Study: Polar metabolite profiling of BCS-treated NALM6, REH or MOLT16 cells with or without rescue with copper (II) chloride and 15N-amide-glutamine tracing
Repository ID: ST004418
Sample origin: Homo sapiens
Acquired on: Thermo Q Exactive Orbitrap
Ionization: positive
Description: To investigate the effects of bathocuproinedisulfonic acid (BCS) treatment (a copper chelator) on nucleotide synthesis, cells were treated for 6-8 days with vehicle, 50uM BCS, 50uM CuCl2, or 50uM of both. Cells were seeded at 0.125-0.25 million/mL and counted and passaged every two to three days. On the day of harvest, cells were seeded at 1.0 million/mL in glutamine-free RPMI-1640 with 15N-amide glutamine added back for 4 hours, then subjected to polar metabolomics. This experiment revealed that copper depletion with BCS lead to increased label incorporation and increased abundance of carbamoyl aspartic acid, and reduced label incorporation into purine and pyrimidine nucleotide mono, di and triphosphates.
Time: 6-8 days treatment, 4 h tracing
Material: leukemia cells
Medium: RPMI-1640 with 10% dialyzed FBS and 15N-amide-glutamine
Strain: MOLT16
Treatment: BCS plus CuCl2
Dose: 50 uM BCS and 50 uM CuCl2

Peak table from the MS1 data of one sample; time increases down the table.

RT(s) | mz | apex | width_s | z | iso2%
1148 | 687.796 | 8.0e5 | 20 | - | -
1148 | 771.778 | 7.4e5 | 14 | - | -
1148 | 583.810 | 6.5e5 | 10 | - | -
1148 | 655.329 | 6.2e5 | 12 | 2 | -
1148 | 897.753 | 5.2e5 | 23 | - | -
1148 | 663.846 | 4.6e5 | 23 | - | -
1148 | 739.310 | 4.1e5 | 25 | 2 | -
1148 | 398.839 | 4.0e5 | 30 | - | -
1148 | 751.768 | 3.7e5 | 17 | - | -
1148 | 976.662 | 3.1e5 | 14 | - | -
1148 | 747.827 | 2.9e5 | 13 | - | -
1148 | 311.218 | 2.6e5 | 22 | - | -
1148 | 381.902 | 2.5e5 | 25 | - | -
1148 | 294.872 | 2.4e5 | 30 | - | -
1148 | 438.832 | 2.3e5 | 9 | - | -
1148 | 806.758 | 2.3e5 | 12 | - | -
1148 | 611.865 | 2.2e5 | 26 | - | -
1148 | 112.112 | 1.8e5 | 22 | - | -
1148 | 107.641 | 1.3e5 | 13 | - | -
1149 | 932.702 | 7.7e5 | 17 | - | -
1149 | 559.854 | 7.5e5 | 22 | - | -
1149 | 910.720 | 7.1e5 | 22 | - | -
1149 | 954.679 | 7.1e5 | 23 | - | -
1149 | 398.883 | 5.6e5 | 25 | - | -
1149 | 697.317 | 5.6e5 | 19 | - | -
1149 | 888.736 | 5.4e5 | 10 | - | -
1149 | 526.831 | 5.0e5 | 19 | - | -
1149 | 740.781 | 4.9e5 | 22 | - | -
1149 | 709.780 | 4.8e5 | 17 | - | -
1149 | 848.712 | 4.6e5 | 26 | - | -
1149 | 675.334 | 4.4e5 | 16 | - | -
1149 | 981.735 | 4.1e5 | 28 | - | -
1149 | 168.953 | 4.0e5 | 19 | - | -
1149 | 593.330 | 3.1e5 | 14 | - | -
1149 | 919.738 | 3.0e5 | 12 | - | -
1149 | 781.298 | 2.9e5 | 29 | 2 | -
1149 | 133.080 | 2.8e5 | 508 | - | -
1149 | 286.927 | 2.5e5 | 51 | - | -
1149 | 613.335 | 2.5e5 | 26 | - | -
1149 | 762.760 | 2.5e5 | 19 | - | -
